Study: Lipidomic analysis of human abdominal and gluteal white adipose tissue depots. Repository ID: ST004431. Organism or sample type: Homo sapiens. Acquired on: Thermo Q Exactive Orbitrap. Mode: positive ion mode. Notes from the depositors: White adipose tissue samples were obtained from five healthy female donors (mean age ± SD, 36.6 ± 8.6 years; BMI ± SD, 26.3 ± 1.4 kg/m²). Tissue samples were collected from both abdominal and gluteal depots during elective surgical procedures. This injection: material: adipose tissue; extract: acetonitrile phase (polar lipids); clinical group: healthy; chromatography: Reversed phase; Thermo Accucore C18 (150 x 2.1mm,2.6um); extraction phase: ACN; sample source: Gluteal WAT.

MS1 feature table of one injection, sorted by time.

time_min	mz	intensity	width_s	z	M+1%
24.56	863.7539	5.4e4	27	-	-
24.56	311.1273	5.3e4	112	-	-
24.56	902.8198	4.6e4	22	-	-
24.56	418.3497	4.5e4	16	-	-
24.60	448.3516	6.3e4	133	-	-
24.65	409.3733	4.0e4	11	-	-
24.69	532.8829	5.6e4	40	-	-
24.69	554.4635	5.4e4	46	-	-
24.78	362.2908	4.6e4	51	-	-
24.87	325.2009	6.0e4	269	-	-
24.87	436.8592	5.4e4	16	-	-
24.87	585.4777	5.2e4	59	-	-
24.87	369.4294	4.6e4	13	-	-
24.92	567.8937	9.3e4	376	-	-
24.92	356.3894	5.2e4	21	-	-
24.92	341.0944	4.9e4	21	-	-
24.92	633.8077	4.8e4	46	-	-
24.96	879.8222	6.2e4	59	-	-
24.96	774.2752	5.8e4	165	-	-
24.96	352.9847	5.2e4	67	-	-
24.96	271.1159	5.2e4	35	-	-
24.96	810.7190	5.0e4	32	-	-
24.96	460.2935	4.6e4	27	-	-
24.96	582.8637	4.2e4	16	-	-
25.01	601.4723	5.6e4	78	-	-
25.01	615.5803	5.5e4	29	-	-
25.01	402.3585	5.4e4	62	-	-
25.01	761.2222	5.2e4	69	-	-
25.01	415.1068	4.6e4	13	-	-
25.05	894.8110	6.0e4	101	-	-
25.05	674.7760	5.8e4	56	-	-
25.10	557.8648	5.9e4	56	-	-
25.10	426.2191	5.4e4	104	-	-
25.10	326.2332	4.8e4	62	-	-
25.14	336.2388	5.6e4	51	-	-
25.14	497.8320	5.6e4	21	-	-
25.14	391.3421	4.7e4	43	-	-
25.14	476.3308	4.6e4	48	-	-
25.14	627.2384	4.6e4	32	-	-
25.18	762.8215	8.2e4	529	-	-
25.18	830.8092	5.6e4	99	-	-
25.23	853.7310	5.8e4	133	-	-
25.23	886.7692	5.5e4	106	-	-
25.23	675.4163	5.5e4	35	-	-
25.27	436.8590	5.5e4	19	-	-
25.27	418.3502	4.6e4	24	-	-
25.27	329.1596	4.2e4	19	-	-
25.32	489.8772	6.6e4	269	-	-
25.32	319.2254	6.2e4	245	-	-
25.32	291.8722	5.2e4	37	-	-
25.36	286.9079	4.8e4	21	-	-
25.36	280.2358	4.8e4	96	-	-
25.36	767.7851	4.7e4	16	-	-
25.41	296.2310	5.8e4	112	-	-
25.41	820.7404	5.5e4	48	-	-
25.41	336.2390	5.4e4	19	-	-
25.41	299.1477	5.2e4	45	-	-
25.45	635.8811	6.8e4	298	-	-
25.45	406.9539	6.4e4	224	-	-
25.49	906.8280	8.5e4	152	-	-
25.49	267.2325	5.9e4	59	-	-
25.54	481.2852	5.4e4	184	-	-
25.54	305.1733	4.7e4	69	-	-
25.58	696.5794	6.3e4	96	-	-
25.58	402.3586	5.8e4	88	-	-
25.58	325.2728	4.6e4	11	-	-
25.58	252.2044	4.3e4	19	-	-
25.58	326.2335	4.3e4	16	-	-
25.63	845.8016	6.8e4	363	-	-
25.63	820.7802	6.1e4	117	-	-
25.63	557.8649	5.1e4	48	-	-
25.67	964.7864	6.0e4	248	-	-
25.67	432.9195	5.7e4	232	-	-
25.67	614.5740	5.1e4	19	-	-
25.76	363.1724	5.3e4	120	-	-
25.76	528.9137	5.2e4	74	-	-
25.80	896.7985	9.0e4	264	-	-
25.80	415.1069	5.3e4	29	-	-
25.80	413.2389	4.6e4	50	-	-
25.85	365.2784	8.2e4	387	-	-
25.89	542.9292	6.6e4	120	-	-
25.89	300.2177	5.6e4	157	-	-
25.89	335.2568	5.4e4	64	-	-
25.89	266.1740	4.9e4	42	-	-
25.94	352.9848	6.0e4	88	-	-
25.94	436.8593	5.3e4	24	-	-
25.94	703.8691	5.0e4	50	-	-
25.98	416.3746	6.8e4	69	-	-
25.98	556.9445	6.1e4	197	-	-
26.03	329.3615	5.0e4	128	-	-
26.03	655.5725	4.9e4	53	-	-
26.03	342.2644	4.5e4	21	-	-
26.11	853.7310	6.2e4	77	-	-
26.11	830.8091	5.4e4	37	-	-
26.11	904.7650	5.2e4	21	-	-
26.11	406.2813	5.1e4	64	-	-
26.11	267.2327	5.0e4	37	-	-
26.11	305.1733	4.4e4	21	-	-
26.16	457.2757	6.5e4	298	-	-
26.16	328.2571	5.1e4	19	-	-
26.20	420.9692	6.4e4	224	-	-
26.20	476.3306	5.2e4	42	-	-
26.25	614.5737	5.5e4	13	-	-
26.25	740.7672	4.7e4	16	-	-
26.29	833.2431	5.2e4	27	-	-
26.33	770.8528	2.4e5	564	-	-
26.33	450.8970	6.1e4	56	-	-
26.33	272.2228	5.2e4	27	-	-
26.33	271.1160	4.8e4	35	-	-
26.38	865.7702	1.6e5	1002	-	-
26.38	317.3058	4.3e4	19	-	-
26.42	336.2389	5.3e4	64	-	-
26.47	862.7516	1.0e5	729	1	72
26.47	855.7435	9.1e4	27	-	-
26.47	908.7927	8.8e4	228	-	-
26.47	904.7635	7.0e4	34	1	82
26.47	879.8216	6.6e4	56	-	-
26.47	436.8594	6.3e4	29	-	-
26.47	874.7878	5.9e4	98	-	-
26.47	726.6255	5.8e4	188	-	-
26.47	281.2118	5.6e4	197	-	-
26.47	335.2568	5.4e4	16	-	-
26.47	269.1373	4.7e4	24	-	-
26.51	413.2386	4.4e4	37	-	-
26.56	643.8369	5.5e4	53	-	-
26.56	509.3895	4.6e4	27	-	-
26.60	261.1491	4.7e4	27	-	-
26.69	684.6140	6.1e4	277	-	-
26.69	708.5142	5.0e4	27	-	-
26.69	329.1597	4.5e4	24	-	-
26.73	450.3590	8.2e4	290	-	-
26.73	894.8109	6.7e4	156	-	-
26.73	409.3732	5.4e4	27	-	-
26.78	390.3229	5.2e4	42	-	-
26.82	311.1274	6.9e4	212	-	-
26.82	774.2747	5.9e4	119	-	-
26.82	464.9126	5.6e4	176	-	-
26.82	280.2357	5.5e4	40	-	-
26.87	627.2380	6.2e4	109	-	-
26.87	902.8184	5.9e4	34	-	-
26.91	532.3860	5.1e4	32	-	-
26.95	277.1289	1.6e5	1015	-	-
26.95	665.4621	7.8e4	578	-	-
26.95	475.4159	7.2e4	215	-	-
26.95	293.8691	5.0e4	53	-	-
27.00	549.5085	2.9e5	419	-	-
27.00	252.0508	9.4e4	860	-	-
27.00	687.2034	7.3e4	311	-	-
27.04	593.5997	6.5e4	327	-	-
27.04	566.5717	5.7e4	151	-	-
27.09	687.4439	7.3e4	29	-	-
27.09	794.7249	7.2e4	290	-	-
27.09	699.5976	7.1e4	246	-	-
27.09	820.7407	6.3e4	148	-	-
27.09	272.2227	5.9e4	37	-	-
27.09	485.8065	5.1e4	19	-	-
27.13	311.2952	5.4e4	56	-	-
27.17	518.3706	6.4e4	66	-	-
27.22	372.3202	2.2e5	777	-	-
27.22	433.3324	1.4e5	499	-	-
27.22	648.4641	9.6e4	424	-	-
27.22	550.5118	5.7e4	124	-	-
27.22	559.5179	5.4e4	108	-	-
27.22	487.8036	5.3e4	64	-	-
27.22	338.3425	5.1e4	48	-	-
27.22	326.2333	4.9e4	40	-	-
27.22	408.9177	4.5e4	24	-	-
27.26	313.0978	1.1e5	366	-	-
27.26	448.3514	8.0e4	451	-	-
27.26	761.2219	6.5e4	93	-	-
27.26	306.2433	5.9e4	287	-	-
27.26	281.8434	5.7e4	74	-	-
27.26	252.2043	5.4e4	64	-	-
27.26	696.5790	5.4e4	34	-	-
27.31	259.1911	1.4e5	619	-	-
27.31	363.2535	1.2e5	451	-	-
27.31	555.7909	5.6e4	26	-	-
27.31	446.3487	5.4e4	204	-	-
27.31	767.7859	5.4e4	109	-	-
27.31	728.5172	4.9e4	32	-	-
27.31	551.2200	4.4e4	16	-	-
27.35	264.8532	6.8e4	117	-	-
27.35	879.8214	5.9e4	32	-	-
27.35	266.8502	5.8e4	69	-	-
27.35	409.3734	5.6e4	34	-	-
27.35	855.7429	5.6e4	56	-	-
27.40	273.1856	2.2e5	643	-	-
27.40	429.8444	9.9e4	411	-	-
27.40	601.4724	6.4e4	212	-	-
27.40	415.1068	6.1e4	82	-	-
27.40	833.2430	5.7e4	58	-	-
27.40	404.8226	5.4e4	27	-	-
27.40	296.2309	5.4e4	24	-	-
27.40	414.8508	5.3e4	40	-	-
27.44	332.8406	7.4e4	161	-	-
27.44	329.1601	5.8e4	53	-	-
27.44	660.2921	5.5e4	24	-	-
27.44	446.8891	5.4e4	34	-	-
27.48	396.3679	2.2e5	889	-	-
27.48	312.3268	1.6e5	1276	-	-
27.48	836.7352	1.3e5	726	1	54
27.48	839.7536	9.3e4	991	-	-
27.48	497.8322	8.1e4	382	-	-
27.48	638.3103	7.5e4	388	-	-
27.48	585.4778	6.0e4	114	-	-
27.48	852.7319	5.9e4	37	-	-
27.48	283.8404	5.1e4	66	-	-
27.53	646.3814	3.0e5	825	-	-
27.53	359.8596	9.0e4	436	-	-
27.53	874.7877	7.2e4	130	-	-
27.57	268.2124	1.1e5	1261	-	-
27.57	276.8790	6.9e4	217	-	-
27.57	407.2800	6.4e4	32	-	-
27.57	256.8214	5.7e4	61	-	-
27.57	863.7546	5.4e4	19	-	-
27.62	637.3067	1.9e5	857	-	-
27.62	291.8722	7.7e4	199	-	-
27.62	461.3657	5.4e4	109	-	-
27.66	303.2901	7.7e4	257	-	-
27.66	797.7439	5.5e4	50	-	-
27.70	810.7195	5.6e4	24	-	-
27.70	528.7720	5.1e4	40	-	-
27.70	261.1493	5.0e4	64	-	-
27.75	263.0821	8.5e4	480	-	-
27.75	417.8186	6.1e4	122	-	-
27.75	675.4160	5.6e4	103	-	-
27.79	402.8254	1.5e5	387	-	-
27.79	356.3894	6.0e4	204	-	-
27.79	324.2176	5.9e4	56	-	-
27.79	476.3309	5.8e4	21	-	-
27.79	317.3058	5.2e4	50	-	-
27.79	904.7636	4.6e4	40	-	-
27.84	330.0091	1.5e5	560	-	-
27.84	552.1984	9.9e4	1172	-	-
27.88	252.9978	1.9e5	613	-	-
27.88	392.7964	5.8e4	87	-	-
27.88	532.3860	5.2e4	24	-	-
27.88	833.2430	5.2e4	42	-	-
27.88	405.2648	5.1e4	16	-	-
27.88	253.1432	4.6e4	45	-	-
27.92	369.8886	2.0e5	1091	-	-
27.92	427.2464	6.1e4	32	-	-
27.92	460.2935	5.4e4	101	-	-
27.92	863.7554	5.0e4	11	-	-
27.97	331.0028	4.5e5	605	-	-
27.97	391.3420	6.0e4	37	-	-
27.97	613.1845	5.5e4	24	-	-
27.97	905.7630	5.2e4	56	-	-
27.97	283.1531	5.1e4	69	-	-
27.97	454.8663	5.0e4	26	-	-
28.01	422.3274	1.5e5	132	-	-
28.01	470.8131	1.3e5	358	-	-
28.01	255.1961	6.3e4	466	-	-
28.01	404.8226	4.8e4	21	-	-
28.06	370.2958	7.6e4	1123	-	-
28.06	419.8153	5.5e4	103	-	-
28.10	363.1723	7.6e4	238	-	-
28.10	537.1677	7.0e4	324	-	-
28.10	369.2641	4.8e4	24	-	-
28.15	314.1474	2.4e5	777	-	-
28.15	468.8162	1.3e5	368	-	-
28.15	296.2310	6.6e4	24	-	-
28.15	341.2689	5.0e4	24	-	-
28.19	400.8285	1.5e5	400	-	-
28.19	280.2359	5.6e4	34	-	-
28.19	304.2491	5.1e4	24	-	-
28.23	411.1731	1.4e5	659	-	-
28.23	301.9010	1.0e5	943	-	-
28.23	281.2118	5.3e4	58	-	-
28.28	309.2278	1.8e5	1359	-	-
28.28	388.3432	1.1e5	996	-	-
28.28	497.4256	9.3e4	820	-	-
28.28	282.2799	7.5e4	401	-	-
28.28	326.3426	6.0e4	148	-	-
28.28	476.3309	5.0e4	21	-	-
28.28	267.2324	5.0e4	34	-	-
28.32	427.8476	1.4e5	640	-	-
28.32	257.1001	1.0e5	1042	-	-
28.37	334.8376	6.5e4	143	-	-
28.37	336.2388	6.0e4	103	-	-
28.37	383.3166	6.0e4	231	-	-
28.37	361.8567	5.8e4	122	-	-
28.41	370.1293	1.6e5	817	-	-
28.41	333.3006	9.6e4	1186	-	-
28.41	333.3353	6.4e4	316	-	-
28.41	614.5735	5.9e4	45	-	-
28.41	852.7316	5.6e4	50	-	-
28.41	528.7721	5.2e4	26	-	-
28.41	774.2750	4.5e4	21	-	-
28.45	413.2388	4.5e4	37	-	-
28.50	674.4128	1.5e5	576	-	-
28.50	319.2850	1.2e5	1202	-	-
28.50	475.3108	8.8e4	798	-	-
28.50	414.8508	6.2e4	58	-	-
28.50	557.8652	6.0e4	21	-	-
28.50	481.2849	5.4e4	24	-	-
28.50	381.3417	4.7e4	24	-	-
28.54	274.8819	1.1e5	358	-	-
28.54	288.9559	1.0e5	342	-	-
28.54	558.5109	7.4e4	502	-	-
28.54	565.8199	7.2e4	571	-	-
28.54	577.5203	7.1e4	451	-	-
28.54	300.2176	6.4e4	42	-	-
28.54	660.2924	5.5e4	24	-	-
28.59	344.8665	1.6e5	595	-	-
28.59	371.8855	6.3e4	396	-	-
28.59	252.2042	5.8e4	74	-	-
28.59	313.1630	5.6e4	24	-	-
28.59	261.1492	5.4e4	32	-	-
28.63	538.8009	1.2e5	368	-	-
28.63	624.9321	5.5e4	16	-	-
28.63	408.9176	5.3e4	16	-	-
28.72	409.3732	6.0e4	26	-	-
28.72	614.5734	4.9e4	26	-	-
28.76	495.8352	1.3e5	611	-	-
28.76	480.3699	4.8e4	32	-	-
28.76	326.2332	4.7e4	26	-	-
28.81	631.8104	1.0e5	571	-	-
28.81	341.0944	7.0e4	339	-	-
28.81	625.8522	6.0e4	29	-	-
28.81	460.2936	5.1e4	32	-	-
28.81	404.8228	5.0e4	32	-	-
28.85	255.2325	1.7e5	825	-	-
28.85	604.7914	1.2e5	366	-	-
28.85	450.3589	6.6e4	85	-	-
28.85	358.2011	6.3e4	21	-	-
28.85	696.5796	6.0e4	42	-	-
28.85	855.7426	4.9e4	11	-	-
28.89	496.4221	2.7e5	1271	-	-
28.89	615.4874	8.7e4	1107	-	-
28.89	504.3213	6.1e4	318	-	-
28.89	264.8531	5.4e4	24	-	-
28.89	405.2647	4.8e4	19	-	-
28.89	333.0002	4.8e4	21	-	-
28.94	286.9589	2.8e5	379	-	-
28.94	306.2433	6.2e4	77	-	-
28.94	853.7313	6.1e4	71	-	-
28.98	404.3017	8.7e4	1199	-	-
28.98	329.1598	5.6e4	13	-	-
28.98	267.1209	5.5e4	24	-	-
29.03	563.8229	1.3e5	507	-	-
29.03	701.7951	6.3e4	40	-	-
29.03	281.2117	5.9e4	26	-	-
29.07	392.9378	5.7e4	24	-	-
29.07	272.2225	4.9e4	16	-	-
29.11	352.2469	6.5e4	106	-	-
29.11	627.2378	6.2e4	71	-	-
29.11	325.2929	5.5e4	101	-	-
29.11	835.7719	5.3e4	27	-	-
29.11	413.2388	4.6e4	19	-	-
29.16	313.2743	4.0e5	1525	-	-
29.16	285.2431	9.5e4	1242	-	-
29.20	287.2224	1.0e5	424	-	-
29.20	391.3419	6.5e4	140	-	-
29.20	356.2894	6.0e4	284	-	-
29.20	351.2532	5.7e4	61	-	-
29.29	342.8695	2.7e5	464	-	-
29.29	613.5613	8.8e4	1069	-	-
29.29	619.3535	8.7e4	661	-	-
29.29	453.3990	7.9e4	935	-	-
29.29	324.2174	5.0e4	48	-	-
29.29	361.8565	4.7e4	21	-	-
29.34	298.3475	1.6e5	1370	-	-
29.34	308.2802	1.0e5	1102	-	-
29.34	493.1230	6.6e4	82	-	-
29.34	326.2331	5.3e4	19	-	-
29.34	267.2324	4.9e4	27	-	-
29.38	376.2703	1.2e5	600	-	-
29.38	460.2932	5.8e4	34	-	-
29.38	283.1528	5.8e4	117	-	-
29.38	660.2924	5.7e4	34	-	-
29.38	315.1789	5.1e4	26	-	-
29.42	419.2480	2.6e5	855	-	-
29.42	838.7506	1.5e5	983	-	-
29.42	536.8038	1.3e5	387	-	-
29.42	289.2744	1.2e5	772	-	-
29.42	761.2217	6.0e4	74	-	-
29.42	643.8366	6.0e4	50	-	-
29.42	518.3705	5.7e4	16	-	-
29.42	396.9246	4.9e4	19	-	-
29.47	460.3645	1.3e5	959	-	-
29.47	336.2387	6.6e4	93	-	-
29.51	333.3351	6.1e4	64	-	-
29.56	328.0822	2.8e5	613	-	-
29.56	837.7369	7.8e4	122	-	-
29.56	684.6140	6.7e4	135	-	-
29.60	267.1725	1.6e5	1261	-	-
29.60	699.7978	9.1e4	518	-	-
29.60	808.7533	7.0e4	191	-	-
29.60	341.2684	5.4e4	29	-	-
29.65	592.5427	9.5e4	911	-	-
29.65	810.7522	8.1e4	350	-	-
29.65	659.5149	6.8e4	318	-	-
29.65	414.8507	5.7e4	48	-	-
29.65	402.3585	5.6e4	45	-	-
29.65	329.1596	5.3e4	34	-	-
29.65	464.8953	5.3e4	37	-	-
29.73	480.8419	2.7e5	429	-	-
29.73	265.2169	1.2e5	798	-	-
29.73	416.3548	9.2e4	643	-	-
